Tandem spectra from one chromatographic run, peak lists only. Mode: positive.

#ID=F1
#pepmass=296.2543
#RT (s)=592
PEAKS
[155.143,0.058]
[169.064,0.044]
[173.006,0.048]
[185.074,0.043]
[190.873,0.094]
[195.847,0.050]
[256.265,1.000]
[256.299,0.132]
[257.266,0.204]
[283.025,0.075]
$$$$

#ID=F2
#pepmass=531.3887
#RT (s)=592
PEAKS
[166.937,0.039]
[203.972,0.040]
[239.100,0.038]
[241.106,0.043]
[330.252,0.045]
[373.153,0.038]
[376.774,0.047]
[418.672,0.038]
[529.395,0.058]
[531.392,1.000]
$$$$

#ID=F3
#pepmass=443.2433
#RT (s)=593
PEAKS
[145.970,0.246]
[147.078,0.182]
[183.103,0.214]
[191.973,0.323]
[224.001,0.224]
[301.150,0.187]
[331.117,1.000]
[332.115,0.194]
[342.110,0.180]
[443.245,0.523]
$$$$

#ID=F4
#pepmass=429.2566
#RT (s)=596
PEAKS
[176.003,0.218]
[189.013,0.214]
[247.084,0.246]
[293.136,0.214]
[293.169,0.214]
[309.150,0.214]
[311.292,1.000]
[337.153,0.214]
[346.162,0.480]
[364.171,0.266]
$$$$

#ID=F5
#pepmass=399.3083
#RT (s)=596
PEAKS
[146.018,0.097]
[154.995,0.113]
[161.902,0.097]
[168.950,0.097]
[180.984,0.099]
[211.111,0.099]
[258.164,0.103]
[283.261,0.219]
[286.119,0.101]
[399.313,1.000]
$$$$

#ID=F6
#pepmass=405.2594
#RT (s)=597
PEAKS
[149.022,1.000]
[150.023,0.102]
[155.986,0.030]
[165.020,0.026]
[196.101,0.032]
[206.086,0.030]
[221.894,0.034]
[283.144,0.033]
[293.180,0.027]
[405.260,0.384]
$$$$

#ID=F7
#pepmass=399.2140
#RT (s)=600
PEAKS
[177.899,0.134]
[183.012,0.126]
[194.078,0.205]
[196.043,0.129]
[235.037,0.154]
[283.268,0.270]
[287.088,1.000]
[288.089,0.189]
[322.046,0.124]
[357.128,0.129]
$$$$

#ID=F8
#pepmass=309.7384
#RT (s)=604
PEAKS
[147.060,0.108]
[149.138,0.119]
[161.095,1.000]
[167.108,0.108]
[177.051,0.123]
[184.193,0.117]
[187.029,0.128]
[196.045,0.198]
[272.886,0.191]
[275.218,0.108]
$$$$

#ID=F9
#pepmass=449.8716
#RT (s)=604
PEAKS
[282.295,0.059]
[295.994,0.061]
[308.736,0.353]
[309.237,1.000]
[309.737,0.426]
[310.245,0.090]
[325.250,0.107]
[339.217,0.100]
[340.207,0.059]
[341.207,0.077]
$$$$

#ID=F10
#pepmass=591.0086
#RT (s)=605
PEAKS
[160.003,0.100]
[282.290,0.099]
[308.743,0.239]
[309.239,1.000]
[309.738,0.392]
[310.234,0.106]
[325.243,0.171]
[325.754,0.083]
[339.213,0.145]
[514.283,0.094]
$$$$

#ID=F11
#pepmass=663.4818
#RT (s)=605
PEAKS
[174.004,0.211]
[184.024,0.219]
[336.199,0.415]
[353.216,0.216]
[354.209,1.000]
[355.216,0.274]
[368.225,0.224]
[381.251,0.201]
[382.204,0.758]
[383.208,0.365]
$$$$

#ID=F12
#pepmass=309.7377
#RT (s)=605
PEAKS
[146.025,0.141]
[147.044,0.146]
[154.969,0.135]
[161.098,1.000]
[162.095,0.183]
[184.045,0.137]
[214.042,0.169]
[267.120,0.148]
[278.211,0.132]
[305.907,0.130]
$$$$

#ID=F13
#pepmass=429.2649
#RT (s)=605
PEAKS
[155.000,0.313]
[167.104,0.451]
[187.029,0.362]
[188.028,0.362]
[189.013,0.595]
[190.014,0.457]
[311.294,0.480]
[315.116,1.000]
[427.245,0.428]
[429.261,0.526]
$$$$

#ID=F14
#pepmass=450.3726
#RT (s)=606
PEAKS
[161.057,0.853]
[184.016,0.200]
[308.247,0.245]
[308.738,0.355]
[309.238,1.000]
[309.743,0.611]
[325.247,0.269]
[339.205,0.326]
[354.207,0.329]
[426.110,0.216]
$$$$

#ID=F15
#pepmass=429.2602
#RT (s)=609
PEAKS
[167.103,0.564]
[174.000,0.370]
[184.017,0.305]
[184.073,0.276]
[189.012,1.000]
[191.019,0.342]
[211.073,0.490]
[311.295,0.987]
[315.128,0.440]
[317.136,0.555]
$$$$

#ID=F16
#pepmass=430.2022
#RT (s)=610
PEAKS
[145.966,1.000]
[160.946,0.793]
[161.063,0.610]
[191.004,0.472]
[192.979,0.484]
[211.886,0.409]
[212.050,0.497]
[313.302,0.415]
[316.120,0.459]
[428.238,0.503]
$$$$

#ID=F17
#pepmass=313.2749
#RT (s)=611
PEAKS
[153.069,0.064]
[161.095,0.329]
[162.100,0.119]
[187.882,0.070]
[198.185,0.063]
[257.085,0.065]
[270.279,1.000]
[271.276,0.159]
[272.321,0.062]
[282.898,0.066]
$$$$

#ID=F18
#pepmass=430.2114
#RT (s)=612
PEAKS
[145.962,0.337]
[164.981,0.488]
[170.000,0.300]
[191.976,0.249]
[226.077,0.195]
[307.134,0.202]
[311.291,1.000]
[311.350,0.278]
[312.299,0.249]
[317.126,0.288]
$$$$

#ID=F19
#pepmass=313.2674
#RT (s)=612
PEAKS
[153.088,0.068]
[161.096,0.950]
[162.101,0.106]
[207.045,0.065]
[211.086,0.053]
[214.212,0.057]
[225.037,0.061]
[232.075,0.105]
[270.278,1.000]
[271.281,0.254]
$$$$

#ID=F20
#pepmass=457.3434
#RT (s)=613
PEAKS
[157.131,0.049]
[168.033,0.064]
[169.025,0.053]
[177.029,0.054]
[178.029,0.050]
[189.020,0.066]
[229.036,0.048]
[230.801,0.054]
[342.127,0.087]
[457.348,1.000]
$$$$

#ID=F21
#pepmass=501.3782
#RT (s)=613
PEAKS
[148.090,0.047]
[160.991,0.043]
[191.144,0.042]
[233.125,0.045]
[248.867,0.042]
[273.199,0.048]
[301.869,0.044]
[302.851,0.051]
[430.385,0.103]
[501.374,1.000]
$$$$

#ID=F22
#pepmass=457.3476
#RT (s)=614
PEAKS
[158.113,0.057]
[178.916,0.075]
[247.937,0.058]
[254.897,0.060]
[263.907,0.078]
[276.159,0.055]
[304.742,0.065]
[355.200,0.062]
[361.254,0.059]
[457.345,1.000]
$$$$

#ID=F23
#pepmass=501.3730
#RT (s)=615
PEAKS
[146.993,0.077]
[180.030,0.072]
[251.183,0.066]
[275.740,0.067]
[306.147,0.080]
[337.006,0.067]
[349.837,0.066]
[387.119,0.068]
[403.214,0.085]
[501.373,1.000]
$$$$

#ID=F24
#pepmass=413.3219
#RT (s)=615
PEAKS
[146.019,0.073]
[184.021,0.105]
[188.024,0.086]
[353.214,0.084]
[371.178,0.090]
[372.172,0.373]
[373.176,0.188]
[374.178,0.109]
[404.198,0.074]
[413.317,1.000]
$$$$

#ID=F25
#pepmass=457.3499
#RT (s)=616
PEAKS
[182.000,0.041]
[183.116,0.036]
[194.986,0.047]
[216.900,0.032]
[279.102,0.040]
[354.196,0.036]
[383.233,0.032]
[440.830,0.036]
[455.326,0.032]
[457.354,1.000]
$$$$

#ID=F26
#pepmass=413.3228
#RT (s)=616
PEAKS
[154.989,0.516]
[170.006,0.680]
[180.019,0.446]
[184.036,0.438]
[188.024,0.477]
[330.901,0.516]
[353.214,0.961]
[372.185,1.000]
[373.184,0.485]
[396.415,0.805]
$$$$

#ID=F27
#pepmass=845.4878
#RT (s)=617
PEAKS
[301.145,0.213]
[302.147,0.051]
[427.247,1.000]
[428.248,0.249]
[428.348,0.029]
[429.258,0.052]
[441.224,0.119]
[442.228,0.027]
[443.222,0.071]
[444.220,0.032]
$$$$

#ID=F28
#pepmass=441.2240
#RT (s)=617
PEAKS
[156.088,0.097]
[163.073,0.106]
[181.083,0.669]
[182.090,0.103]
[189.018,0.360]
[198.045,0.104]
[301.146,0.195]
[329.102,1.000]
[330.119,0.104]
[441.225,0.308]
$$$$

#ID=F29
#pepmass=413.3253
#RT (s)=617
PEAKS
[178.060,0.054]
[184.013,0.075]
[186.037,0.059]
[275.183,0.060]
[289.287,0.067]
[314.283,0.056]
[366.407,0.061]
[372.177,0.242]
[373.175,0.065]
[413.326,1.000]
$$$$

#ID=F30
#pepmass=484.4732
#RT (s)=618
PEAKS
[227.200,0.151]
[228.231,1.000]
[255.233,0.618]
[256.266,0.783]
[282.957,0.132]
[283.266,0.798]
[284.357,0.121]
[285.307,0.164]
[455.323,0.100]
[484.467,0.618]
$$$$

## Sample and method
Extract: acetonitrile
Method: Bruker compact qTOF, 90% methanol
Run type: medium control
Medium: 10% cheese curd agar
Dataset: 20200311 Pseudomonas psychrophila sp JB418 MS2
Tags: Pseudomonas psychrophila
Repository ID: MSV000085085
